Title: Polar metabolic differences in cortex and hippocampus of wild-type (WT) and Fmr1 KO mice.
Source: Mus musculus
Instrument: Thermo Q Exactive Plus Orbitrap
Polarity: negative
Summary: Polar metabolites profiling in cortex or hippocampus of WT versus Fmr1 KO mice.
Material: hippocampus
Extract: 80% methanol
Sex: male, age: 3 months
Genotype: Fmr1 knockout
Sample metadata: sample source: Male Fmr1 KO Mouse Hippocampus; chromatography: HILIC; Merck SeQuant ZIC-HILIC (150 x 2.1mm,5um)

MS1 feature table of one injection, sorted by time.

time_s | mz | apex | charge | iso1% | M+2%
612 | 620.021 | 6.6e4 | - | - | -
612 | 511.105 | 3.2e4 | - | - | -
612 | 602.247 | 3.2e4 | - | - | -
612 | 303.255 | 3.1e4 | - | - | -
613 | 615.260 | 1.9e5 | - | - | -
613 | 536.069 | 1.4e5 | - | - | -
613 | 384.033 | 1.3e5 | - | - | -
613 | 481.050 | 7.0e4 | 1 | 20 | -
613 | 303.060 | 6.3e4 | - | - | -
613 | 444.091 | 4.9e4 | - | - | -
613 | 519.994 | 4.8e4 | - | - | -
613 | 462.030 | 4.7e4 | - | - | -
613 | 465.150 | 4.4e4 | - | - | -
613 | 324.919 | 4.4e4 | - | - | -
613 | 346.948 | 3.4e4 | - | - | -
613 | 123.055 | 3.1e4 | - | - | -
614 | 393.008 | 1.2e5 | 1 | 16 | -
614 | 285.089 | 8.4e4 | - | - | -
614 | 286.070 | 8.3e4 | - | - | -
614 | 579.987 | 6.9e4 | - | - | -
614 | 285.086 | 6.8e4 | - | - | -
614 | 314.019 | 3.2e4 | - | - | -
615 | 364.055 | 1.9e5 | 1 | 10 | -
615 | 460.028 | 1.5e5 | - | - | -
615 | 482.010 | 1.2e5 | - | - | -
615 | 282.084 | 9.7e4 | - | - | -
615 | 601.244 | 8.0e4 | - | - | -
615 | 400.994 | 5.8e4 | - | - | -
615 | 82.040 | 5.4e4 | - | - | -
615 | 206.163 | 3.7e4 | - | - | -
615 | 152.926 | 3.5e4 | - | - | -
615 | 184.976 | 3.1e4 | - | - | -
615 | 380.015 | 1.1e5 | - | - | -
616 | 180.521 | 2.7e5 | - | - | -
616 | 725.110 | 1.4e5 | - | - | -
616 | 667.145 | 4.9e4 | - | - | -
616 | 156.029 | 4.0e4 | - | - | -
617 | 362.032 | 4.4e4 | - | - | -
618 | 130.032 | 2.4e5 | - | - | -
618 | 129.038 | 6.6e4 | - | - | -
618 | 156.066 | 4.7e4 | - | - | -
618 | 362.074 | 5.2e4 | - | - | -
619 | 356.387 | 6.4e4 | - | - | -
619 | 108.037 | 5.6e4 | - | - | -
619 | 151.539 | 4.0e4 | - | - | -
619 | 220.178 | 3.3e4 | - | - | -
619 | 500.083 | 3.2e4 | - | - | -
619 | 400.007 | 2.9e4 | - | - | -
619 | 622.081 | 1.1e5 | - | - | -
619 | 285.056 | 8.8e4 | - | - | -
619 | 548.044 | 7.4e4 | - | - | -
621 | 666.142 | 1.8e5 | - | - | -
621 | 80.964 | 7.7e4 | - | - | -
621 | 195.991 | 3.6e4 | - | - | -
621 | 116.958 | 3.2e4 | - | - | -
622 | 96.008 | 3.0e5 | - | - | -
622 | 425.081 | 1.3e5 | - | - | -
622 | 535.586 | 1.2e5 | - | - | -
622 | 200.056 | 1.0e5 | - | - | -
622 | 244.046 | 5.9e4 | - | - | -
622 | 688.123 | 4.2e4 | - | - | -
622 | 127.050 | 3.4e4 | - | - | -
622 | 623.082 | 3.3e4 | 1 | 44 | -
622 | 341.039 | 3.0e4 | - | - | -
622 | 325.065 | 1.8e5 | - | - | -
622 | 285.060 | 5.9e4 | - | - | -
622 | 459.066 | 3.9e4 | - | - | -
624 | 151.037 | 3.0e5 | - | - | -
624 | 569.239 | 9.7e4 | 1 | 23 | -
624 | 155.107 | 3.9e4 | - | - | -
624 | 423.042 | 6.9e4 | - | - | -
625 | 206.038 | 1.0e5 | - | - | -
625 | 371.538 | 7.7e4 | - | - | -
625 | 744.084 | 4.5e4 | - | - | -
625 | 110.035 | 4.0e4 | - | - | -
625 | 105.018 | 3.9e4 | - | - | -
625 | 138.019 | 3.7e4 | - | - | -
625 | 121.518 | 3.2e4 | - | - | -
625 | 100.039 | 3.0e4 | - | - | -
625 | 325.053 | 3.0e4 | - | - | -
625 | 381.061 | 2.9e4 | - | - | -
625 | 535.085 | 2.6e5 | 1 | 19 | -
625 | 370.978 | 1.8e5 | - | - | -
626 | 109.039 | 2.0e5 | - | - | -
626 | 120.056 | 1.2e5 | - | - | -
626 | 105.045 | 9.7e4 | - | - | -
626 | 122.035 | 9.3e4 | - | - | -
626 | 254.991 | 7.9e4 | - | - | -
626 | 144.056 | 6.4e4 | - | - | -
626 | 513.022 | 6.4e4 | 1 | 30 | -
626 | 189.077 | 6.3e4 | - | - | -
626 | 123.055 | 5.8e4 | - | - | -
626 | 93.008 | 4.4e4 | - | - | -
626 | 81.044 | 4.3e4 | - | - | -
626 | 114.018 | 4.2e4 | - | - | -
626 | 124.050 | 3.0e4 | - | - | -
626 | 149.046 | 3.0e4 | - | - | -
627 | 346.056 | 1.9e5 | - | - | -
627 | 428.098 | 4.6e4 | - | - | -
627 | 585.096 | 3.7e4 | - | - | -
628 | 132.056 | 2.6e5 | - | - | -
628 | 130.040 | 1.7e5 | - | - | -
628 | 145.051 | 1.4e5 | - | - | -
628 | 121.051 | 1.4e5 | - | - | -
628 | 131.035 | 1.3e5 | - | - | -
628 | 157.051 | 1.3e5 | - | - | -
628 | 148.051 | 1.2e5 | - | - | -
628 | 134.035 | 1.2e5 | - | - | -
628 | 171.066 | 1.1e5 | - | - | -
628 | 91.029 | 1.1e5 | - | - | -
628 | 118.040 | 1.1e5 | - | - | -
628 | 133.051 | 9.7e4 | - | - | -
628 | 147.067 | 9.2e4 | - | - | -
628 | 186.078 | 8.9e4 | - | - | -
628 | 163.062 | 8.6e4 | - | - | -
628 | 136.050 | 8.4e4 | - | - | -
628 | 175.062 | 8.1e4 | - | - | -
628 | 146.071 | 7.4e4 | - | - | -
628 | 150.066 | 6.8e4 | - | - | -
628 | 92.024 | 6.6e4 | - | - | -
628 | 162.066 | 6.3e4 | - | - | -
628 | 187.062 | 5.6e4 | - | - | -
628 | 160.051 | 5.2e4 | - | - | -
628 | 146.035 | 4.8e4 | - | - | -
628 | 137.060 | 4.6e4 | - | - | -
628 | 173.046 | 4.2e4 | - | - | -
628 | 119.024 | 3.9e4 | - | - | -
628 | 318.094 | 3.6e4 | - | - | -
628 | 225.089 | 3.6e4 | - | - | -
628 | 95.024 | 3.6e4 | - | - | -
628 | 242.015 | 3.4e4 | - | - | -
628 | 206.967 | 3.4e4 | - | - | -
628 | 402.011 | 8.9e4 | - | - | -
629 | 125.023 | 2.3e5 | - | - | -
630 | 545.103 | 2.3e5 | 1 | 19 | -
630 | 475.061 | 7.4e4 | 1 | 14 | -
631 | 445.015 | 2.4e5 | - | - | -
631 | 332.031 | 1.0e5 | - | - | -
631 | 340.940 | 5.0e4 | - | - | -
631 | 288.959 | 3.9e4 | - | - | -
631 | 201.113 | 3.6e4 | - | - | -
631 | 416.966 | 6.4e4 | - | - | -
631 | 276.092 | 3.7e4 | - | - | -
632 | 80.964 | 8.6e4 | - | - | -
632 | 108.019 | 6.1e4 | - | - | -
632 | 501.042 | 5.9e4 | 1 | 21 | -
632 | 243.062 | 5.8e4 | 1 | 14 | -
634 | 665.069 | 1.8e5 | 1 | 22 | -
634 | 216.915 | 3.7e4 | - | - | -
634 | 144.110 | 3.2e4 | - | - | -
634 | 549.098 | 4.4e4 | 1 | 12 | -
637 | 130.050 | 1.9e5 | - | - | -
637 | 346.056 | 1.5e5 | - | - | -
637 | 209.030 | 1.2e5 | - | - | -
637 | 132.867 | 8.4e4 | - | - | -
637 | 148.963 | 5.1e4 | - | - | -
637 | 114.018 | 5.1e4 | - | - | -
637 | 134.864 | 4.4e4 | - | - | -
637 | 366.937 | 3.1e4 | - | - | -
637 | 134.017 | 3.0e4 | - | - | -
638 | 123.044 | 1.8e5 | - | - | -
638 | 273.038 | 9.6e4 | 1 | 8 | -
638 | 252.924 | 5.1e4 | - | - | -
638 | 312.891 | 4.5e4 | - | - | -
638 | 567.067 | 4.3e4 | - | - | -
638 | 116.958 | 3.2e4 | - | - | -
638 | 519.052 | 2.5e5 | - | - | -
638 | 318.989 | 7.6e4 | - | - | -
638 | 457.050 | 5.1e4 | - | - | -
640 | 337.000 | 2.6e5 | - | - | -
640 | 281.004 | 8.5e4 | - | - | -
640 | 378.981 | 7.6e4 | - | - | -
640 | 149.008 | 5.4e4 | - | - | -
640 | 613.035 | 4.3e4 | 1 | 16 | -
640 | 176.941 | 3.6e4 | - | - | -
641 | 175.998 | 1.6e5 | - | - | -
641 | 398.956 | 6.3e4 | - | - | -
641 | 414.977 | 5.2e4 | - | - | -
641 | 199.133 | 3.6e4 | - | - | -
641 | 169.086 | 3.0e4 | - | - | -
641 | 110.023 | 2.9e4 | - | - | -
641 | 374.986 | 7.2e4 | 1 | 9 | -
641 | 566.106 | 4.3e4 | 1 | 19 | -
641 | 355.009 | 3.6e4 | - | - | -
641 | 520.056 | 3.3e4 | - | - | -
642 | 165.040 | 1.6e5 | - | - | -
642 | 80.964 | 7.5e4 | - | - | -
642 | 190.035 | 4.7e4 | - | - | -
642 | 338.066 | 4.7e4 | - | - | -
642 | 668.066 | 4.7e4 | - | - | -
642 | 92.024 | 4.3e4 | - | - | -
644 | 354.008 | 1.2e5 | - | - | -
644 | 427.005 | 1.0e5 | 1 | 10 | -
644 | 352.969 | 4.5e4 | - | - | -
644 | 505.062 | 5.1e4 | 1 | 16 | -
645 | 100.039 | 3.4e4 | - | - | -
645 | 238.019 | 3.0e4 | - | - | -
646 | 667.065 | 1.3e5 | - | - | -
646 | 234.913 | 1.0e5 | - | - | -
646 | 313.004 | 4.5e4 | - | - | -
